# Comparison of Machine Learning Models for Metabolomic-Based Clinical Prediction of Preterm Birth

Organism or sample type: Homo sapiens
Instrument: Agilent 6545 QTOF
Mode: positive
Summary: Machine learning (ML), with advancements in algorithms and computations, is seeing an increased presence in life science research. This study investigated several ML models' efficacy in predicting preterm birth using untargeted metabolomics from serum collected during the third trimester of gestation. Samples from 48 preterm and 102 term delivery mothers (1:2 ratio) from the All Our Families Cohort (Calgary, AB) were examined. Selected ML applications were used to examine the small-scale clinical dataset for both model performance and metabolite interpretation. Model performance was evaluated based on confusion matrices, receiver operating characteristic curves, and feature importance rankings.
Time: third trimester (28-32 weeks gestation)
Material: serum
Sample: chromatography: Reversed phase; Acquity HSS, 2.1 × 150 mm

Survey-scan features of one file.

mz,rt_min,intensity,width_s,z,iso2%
252.180,5.58,7.5e2,6,-,-
197.115,5.59,2.9e3,4,-,-
235.153,5.59,2.4e3,6,-,-
101.059,5.59,1.9e3,7,-,-
206.114,5.59,9.9e2,3,-,-
236.113,5.59,8.1e2,4,-,-
234.993,5.59,7.9e2,3,-,-
331.150,5.60,4.0e3,3,1,-
444.315,5.61,1.8e3,8,-,-
285.166,5.62,3.0e3,4,1,-
611.359,5.62,1.8e3,6,1,-
281.098,5.62,1.0e3,5,-,-
535.270,5.62,7.3e2,4,-,-
221.078,5.62,2.6e3,4,-,-
217.081,5.63,2.0e3,4,-,-
205.083,5.63,1.7e3,10,-,-
235.093,5.63,1.5e3,5,-,-
315.156,5.63,1.3e3,5,1,-
188.000,5.63,1.3e3,3,-,-
271.114,5.63,3.4e3,5,1,-
131.001,5.63,3.1e3,3,-,-
210.102,5.63,3.1e3,3,2,-
213.110,5.63,2.6e3,5,-,-
99.080,5.63,1.8e3,3,-,-
172.027,5.63,1.4e3,3,-,-
319.150,5.63,1.2e3,4,-,-
238.141,5.63,1.1e3,3,-,-
191.128,5.63,9.8e2,3,-,-
161.064,5.63,7.6e2,3,-,-
167.118,5.64,3.9e3,4,1,-
275.079,5.64,3.9e3,3,1,-
135.554,5.64,2.6e3,3,-,-
109.101,5.64,1.1e3,7,-,-
292.069,5.64,9.9e2,4,-,-
186.221,5.64,1.4e3,4,-,-
71.085,5.64,8.5e2,3,-,-
208.130,5.65,2.6e3,8,1,-
162.091,5.65,1.2e3,3,-,-
419.223,5.65,2.5e3,9,-,-
265.140,5.65,2.5e3,8,-,-
307.150,5.66,1.1e3,11,-,-
303.119,5.66,1.1e3,4,-,-
184.073,5.66,7.6e2,3,-,-
581.312,5.66,7.3e2,7,-,-
235.130,5.67,1.3e3,4,-,-
234.112,5.67,9.5e2,4,-,-
253.104,5.68,2.7e3,3,1,-
291.119,5.68,1.5e3,4,-,-
177.088,5.68,2.2e3,6,1,-
128.107,5.69,1.4e3,4,-,-
155.106,5.69,7.7e2,9,-,-
311.145,5.70,3.7e3,12,1,-
198.148,5.70,2.0e3,4,-,-
488.341,5.70,1.7e3,9,1,-
180.107,5.70,9.9e2,5,-,-
339.186,5.70,8.9e2,6,2,-
150.091,5.70,7.7e2,3,-,-
239.125,5.72,3.2e3,4,1,-
655.385,5.72,9.2e2,6,1,-
199.094,5.72,8.3e2,13,-,-
224.185,5.73,1.9e3,3,-,-
139.111,5.73,8.8e2,6,-,-
261.109,5.73,8.5e2,4,-,-
287.145,5.73,2.5e3,10,-,-
192.065,5.73,1.1e3,3,-,-
176.071,5.74,9.9e2,4,-,-
130.065,5.74,7.5e2,4,-,-
218.120,5.75,1.7e3,4,-,-
267.155,5.75,1.2e3,7,-,-
463.249,5.76,2.1e3,9,1,-
310.200,5.76,1.1e3,5,-,-
361.202,5.76,9.9e2,6,-,-
189.088,5.76,8.2e2,4,-,-
301.118,5.76,2.4e3,3,1,-
245.174,5.76,1.8e3,3,1,-
224.127,5.76,7.7e2,4,-,-
397.145,5.77,1.2e3,5,-,-
155.046,5.78,1.8e3,3,-,-
253.140,5.78,1.7e3,9,1,-
591.316,5.78,9.9e2,4,1,-
195.099,5.78,4.7e3,4,-,-
246.094,5.78,1.6e3,4,-,-
387.130,5.78,8.6e2,1,-,-
210.112,5.79,2.2e3,3,1,-
299.142,5.79,1.3e3,17,-,-
251.088,5.79,1.3e3,8,-,-
309.226,5.79,1.0e3,7,-,-
174.091,5.79,7.3e2,7,-,-
241.140,5.79,1.3e3,14,-,-
343.135,5.79,9.3e2,3,-,-
532.367,5.80,1.3e3,9,-,-
238.141,5.80,3.3e3,3,-,-
309.129,5.80,2.2e3,4,1,-
301.161,5.80,2.0e3,11,-,-
421.221,5.80,1.2e3,4,1,-
200.128,5.82,5.1e3,3,1,-
228.120,5.82,4.8e3,3,-,-
249.109,5.82,3.7e3,5,1,-
274.140,5.82,1.5e3,7,1,-
269.099,5.83,2.2e3,5,-,-
206.115,5.83,8.8e2,4,-,-
71.085,5.84,2.8e3,5,-,-
311.146,5.84,2.6e3,3,1,21
136.056,5.84,1.6e3,5,-,-
86.517,5.84,1.0e3,6,-,-
112.990,5.84,1.0e3,6,-,-
189.105,5.84,8.0e2,4,-,-
208.102,5.84,7.7e2,8,-,-
235.092,5.84,3.0e3,5,1,-
247.085,5.84,2.5e3,3,-,-
291.119,5.84,1.9e3,4,-,-
229.077,5.84,1.6e3,4,-,-
212.097,5.84,1.5e3,3,-,-
290.044,5.84,1.4e3,5,-,-
291.051,5.84,1.2e3,4,-,-
297.171,5.84,1.2e3,2,-,-
156.068,5.84,1.0e3,4,-,-
419.194,5.84,8.9e2,3,-,-
321.123,5.84,8.1e2,3,-,-
223.048,5.84,8.1e2,3,-,-
205.082,5.85,5.6e3,3,1,-
172.028,5.85,4.6e3,5,-,-
434.158,5.85,3.2e3,3,1,-
482.189,5.85,2.9e3,3,1,-
191.128,5.85,2.4e3,4,1,-
281.097,5.85,2.0e3,3,-,-
161.064,5.85,2.0e3,6,-,-
405.205,5.85,2.0e3,3,1,-
343.066,5.85,1.9e3,3,-,-
218.087,5.85,1.9e3,3,2,-
337.093,5.85,1.1e3,3,-,-
307.154,5.85,1.0e3,3,-,-
425.211,5.85,9.7e2,3,-,-
292.069,5.85,3.8e3,5,1,-
155.038,5.85,1.6e3,4,-,-
202.112,5.85,1.4e3,4,2,-
297.061,5.85,1.0e3,4,-,-
295.114,5.85,8.9e2,4,-,-
188.000,5.86,3.7e3,5,1,19
219.098,5.86,1.8e3,6,1,-
507.275,5.86,1.8e3,9,1,-
239.088,5.86,4.9e3,13,1,-
203.065,5.86,2.8e3,3,1,-
576.393,5.87,1.0e3,8,-,-
194.088,5.87,9.9e2,4,-,-
351.134,5.88,2.5e3,3,1,-
581.349,5.88,5.3e3,8,1,6
241.104,5.88,2.2e3,4,-,-
367.134,5.88,8.2e2,4,-,-
265.104,5.89,8.4e2,4,-,-
283.151,5.89,2.2e3,4,1,-
329.192,5.89,2.0e3,6,1,-
222.115,5.89,7.4e2,10,-,-
259.151,5.90,2.4e3,3,1,-
305.134,5.91,8.4e2,4,-,-
285.130,5.91,7.5e2,4,-,-
355.125,5.93,4.6e3,3,1,-
551.302,5.93,1.3e3,8,-,-
229.141,5.93,4.7e3,3,1,-
301.117,5.93,2.0e3,3,1,-
420.263,5.94,1.7e3,9,-,-
211.095,5.94,1.6e3,5,-,-
260.101,5.94,7.9e2,3,-,-
625.375,5.95,3.1e3,8,1,-
105.033,5.95,1.2e3,4,-,-
343.171,5.95,1.2e3,7,-,-
251.184,5.95,8.3e2,3,-,-
149.060,5.95,4.4e3,3,1,-
257.113,5.95,1.5e3,3,-,-
222.146,5.95,8.0e2,4,-,-
464.189,5.95,7.3e2,3,-,-
180.107,5.96,7.4e2,4,-,-
152.016,5.96,9.9e2,4,-,-
139.111,5.97,1.4e3,4,-,-
251.161,5.97,1.2e3,4,-,-
289.140,5.97,2.9e3,4,1,-
414.304,5.98,1.1e3,9,-,-
195.099,5.99,2.9e3,4,-,-
144.138,5.99,1.9e3,4,-,-
288.216,5.99,9.1e2,3,-,-
346.195,6.00,1.4e3,8,-,-
217.081,6.00,1.1e3,9,-,-
209.078,6.00,9.2e2,5,-,-
262.140,6.00,8.9e2,4,-,-
243.156,6.01,3.5e3,6,1,-
249.109,6.01,2.7e3,4,1,-
283.114,6.01,9.2e2,7,-,-
669.401,6.02,1.7e3,8,1,-
595.328,6.02,1.1e3,7,1,-
295.150,6.02,2.6e3,5,1,-
458.331,6.04,1.4e3,10,1,-
149.023,6.04,1.3e3,4,-,-
271.150,6.05,4.0e3,7,1,-
101.059,6.05,8.5e2,4,-,-
295.188,6.05,7.5e2,3,-,-
341.156,6.05,9.9e2,7,-,-
191.128,6.05,7.8e2,4,-,-
142.122,6.06,1.0e3,5,-,-
123.080,6.06,1.3e3,6,-,-
177.148,6.07,1.1e3,4,-,-
368.208,6.07,1.7e3,7,-,-
261.108,6.07,1.3e3,7,-,-
339.154,6.07,7.8e2,3,-,-
713.427,6.07,7.3e2,7,-,-
235.130,6.08,3.0e3,9,-,-
167.106,6.08,1.2e3,4,-,-
247.129,6.08,1.1e3,5,-,-
352.171,6.08,1.0e3,4,-,-
296.183,6.08,8.7e2,7,-,-
639.354,6.08,7.8e2,7,-,-
111.080,6.09,2.5e3,4,-,-
247.153,6.09,2.4e3,5,1,-
163.567,6.09,1.9e3,5,2,-
313.161,6.09,1.0e3,8,-,-
291.117,6.09,2.6e3,5,-,-
143.054,6.09,1.6e3,3,-,-
387.198,6.09,8.8e2,5,-,-
317.192,6.10,2.1e3,3,1,-
251.124,6.10,1.3e3,27,-,-
257.135,6.10,7.9e2,11,-,-
502.357,6.11,1.7e3,9,-,-
293.173,6.11,1.1e3,6,-,-
369.150,6.11,8.1e2,7,-,-
172.133,6.12,1.9e3,3,-,-
390.221,6.12,1.8e3,6,2,-
231.060,6.12,8.0e2,4,-,-
287.146,6.13,1.1e3,5,-,-
255.120,6.13,2.2e3,4,-,-
192.100,6.13,1.0e3,3,-,-
287.181,6.15,1.8e3,7,-,-
164.107,6.15,1.8e3,3,-,-
185.116,6.15,1.4e3,5,-,-
191.127,6.15,8.3e2,5,-,-
141.554,6.16,1.3e3,3,-,-
339.176,6.16,1.5e3,5,1,-
433.239,6.16,1.1e3,11,-,-
101.059,6.16,9.3e2,4,-,-
232.989,6.18,1.5e3,3,-,-
412.234,6.18,1.1e3,8,2,-
256.968,6.18,8.5e2,4,-,-
347.159,6.19,1.9e3,4,1,-
546.382,6.19,1.6e3,8,1,-
208.094,6.19,1.3e3,4,-,-
233.076,6.19,1.3e3,4,-,-
254.971,6.19,1.1e3,3,-,-
234.987,6.19,9.4e2,3,-,-
134.546,6.19,8.2e2,3,-,-
211.094,6.20,2.0e3,4,-,-
147.080,6.20,1.0e3,6,-,-
233.114,6.21,1.8e3,16,-,-
302.231,6.21,1.7e3,3,1,-
477.265,6.21,1.3e3,9,-,-
265.140,6.21,3.3e3,8,-,-
318.130,6.21,7.7e2,3,-,-
434.246,6.22,9.5e2,7,-,-
312.178,6.22,8.1e2,4,-,-
361.218,6.23,1.2e3,4,-,-
249.109,6.24,2.0e3,7,-,-
590.409,6.24,1.1e3,9,-,-
241.140,6.25,1.1e3,6,-,-
305.134,6.25,9.0e2,7,-,-
237.109,6.26,4.4e3,4,1,-
180.047,6.27,1.1e3,4,-,-
205.131,6.27,1.0e3,4,-,-
260.125,6.27,7.8e2,4,-,-
521.291,6.28,1.5e3,9,-,-
144.138,6.28,5.3e3,3,1,-
205.083,6.29,3.7e3,4,1,-
275.124,6.30,7.5e2,6,-,-
355.171,6.30,1.1e3,4,-,-
634.435,6.30,9.2e2,8,-,-
264.156,6.31,9.1e2,3,-,-
179.104,6.31,7.4e2,9,-,-
267.120,6.31,3.0e3,4,1,-
291.119,6.31,1.7e3,4,-,-
105.033,6.31,1.2e3,4,-,-
241.104,6.31,1.1e3,5,-,-
639.391,6.32,5.1e3,8,1,6
255.120,6.32,4.7e3,3,1,-
242.175,6.32,1.2e3,4,-,-
285.166,6.32,9.5e2,6,-,-
223.093,6.32,2.1e3,4,-,-
565.317,6.32,1.4e3,9,1,-
149.059,6.32,1.3e3,5,-,-
247.093,6.33,1.3e3,4,-,-
239.125,6.33,2.1e3,5,-,-
341.155,6.33,1.8e3,4,-,-
339.176,6.33,1.6e3,4,1,-
499.249,6.33,1.5e3,4,1,-
133.065,6.33,8.7e2,3,-,-
326.981,6.33,8.3e2,3,-,-
217.081,6.33,7.9e2,5,-,-
353.203,6.35,2.1e3,9,-,-
247.129,6.35,1.3e3,5,-,-
363.215,6.36,2.7e3,3,-,-
227.125,6.36,8.7e2,14,-,-
683.417,6.36,2.4e3,9,-,-
323.145,6.36,8.1e2,19,-,-
209.114,6.37,4.4e3,12,1,-
215.104,6.37,8.3e2,4,-,-
212.164,6.38,9.7e2,4,-,-
252.156,6.38,5.1e3,4,1,-
279.156,6.38,1.5e3,8,1,-
230.174,6.38,9.8e2,4,-,-
124.551,6.38,7.8e2,17,-,-
235.093,6.39,2.6e3,4,1,-
299.145,6.39,1.3e3,5,-,-
222.146,6.39,4.1e3,9,1,-
190.086,6.39,1.2e3,4,-,-
130.064,6.39,9.9e2,3,-,-
684.420,6.39,8.0e2,9,-,-
375.216,6.40,2.5e3,9,-,-
609.343,6.41,1.3e3,8,1,-
727.442,6.41,1.1e3,8,1,-
375.718,6.42,1.1e3,9,-,-
389.249,6.43,4.7e3,6,1,-
144.138,6.43,1.2e3,4,-,-
397.731,6.43,1.0e3,10,2,-
653.369,6.44,9.4e2,9,-,-
293.134,6.44,2.2e3,5,-,-
134.096,6.44,1.5e3,4,-,-
369.150,6.44,1.2e3,6,-,-
293.194,6.44,8.5e2,6,-,-
268.224,6.44,7.5e2,4,-,-
397.229,6.45,2.5e3,8,-,-
192.107,6.45,2.5e3,15,-,-
107.085,6.45,1.1e3,16,-,-
243.156,6.46,4.7e3,4,1,-
195.099,6.46,1.2e3,5,-,-
394.751,6.46,1.0e3,8,-,-
329.155,6.46,8.9e2,9,-,-
151.111,6.47,1.6e3,13,-,-
133.101,6.47,9.4e2,16,-,-
433.275,6.48,3.1e3,8,1,-
340.208,6.48,2.2e3,3,-,-
367.135,6.49,3.8e3,3,1,-
314.231,6.49,1.2e3,4,-,-
241.104,6.49,1.0e3,4,-,-
104.038,6.49,1.0e3,16,-,-
142.976,6.49,8.6e2,76,-,-
251.161,6.49,1.0e3,14,-,-
416.764,6.49,9.1e2,8,-,-
250.141,6.49,7.8e2,6,-,-
214.143,6.51,2.4e3,4,1,-
419.242,6.51,1.8e3,9,2,-
216.195,6.51,1.3e3,3,-,-
339.176,6.52,4.1e3,5,1,-
169.122,6.52,9.2e2,15,-,-
302.031,6.52,9.7e2,3,-,-
438.777,6.52,9.1e2,8,2,-
219.174,6.53,9.8e2,4,-,-
477.302,6.53,4.9e3,8,1,-
441.255,6.53,1.6e3,7,2,-
219.097,6.54,1.1e3,5,-,-
157.122,6.54,7.8e2,4,-,-
237.145,6.55,3.6e3,10,-,-
382.205,6.55,8.7e2,8,-,-
463.268,6.55,1.1e3,8,2,-
178.099,6.56,1.5e3,4,-,-
291.119,6.57,1.6e3,4,1,-
206.124,6.57,7.9e2,4,-,-
121.089,6.57,1.7e3,4,-,-
148.112,6.58,4.7e3,4,1,-
122.096,6.58,1.4e3,6,-,-
277.176,6.58,1.0e3,4,-,-
516.372,6.59,1.0e3,9,1,-
263.124,6.59,2.2e3,7,1,-
236.161,6.59,8.6e2,4,-,-
267.120,6.60,2.2e3,5,-,-
224.127,6.61,4.6e3,5,1,-
170.575,6.61,1.1e3,4,-,-
233.174,6.61,8.7e2,5,-,-
485.281,6.61,8.0e2,8,-,-
261.169,6.62,2.1e3,4,1,-
171.138,6.62,2.0e3,4,-,-
243.158,6.62,2.0e3,4,-,-
560.398,6.62,1.0e3,8,1,-
305.133,6.62,1.6e3,5,-,-
331.207,6.63,4.2e3,6,1,-
287.182,6.63,2.2e3,4,-,-
214.143,6.63,2.9e3,3,1,-
269.114,6.65,2.6e3,4,1,-
604.424,6.65,1.0e3,9,-,-
281.135,6.66,1.6e3,5,-,-
310.198,6.66,8.2e2,4,-,-
225.109,6.66,7.8e2,5,-,-
241.176,6.67,1.2e3,3,-,-
369.141,6.67,8.7e2,4,-,-
231.098,6.68,1.1e3,4,-,-
311.145,6.68,1.0e3,7,-,-
257.135,6.68,9.0e2,6,-,-
654.409,6.68,1.4e3,9,-,-
331.150,6.69,2.9e3,4,1,-
123.080,6.69,1.1e3,15,-,-
313.161,6.70,3.0e3,5,1,-
648.450,6.70,8.5e2,9,1,-
653.406,6.71,5.1e3,9,-,-
375.233,6.71,3.2e3,7,1,-
183.101,6.71,1.4e3,13,-,-
285.166,6.71,1.4e3,9,-,-
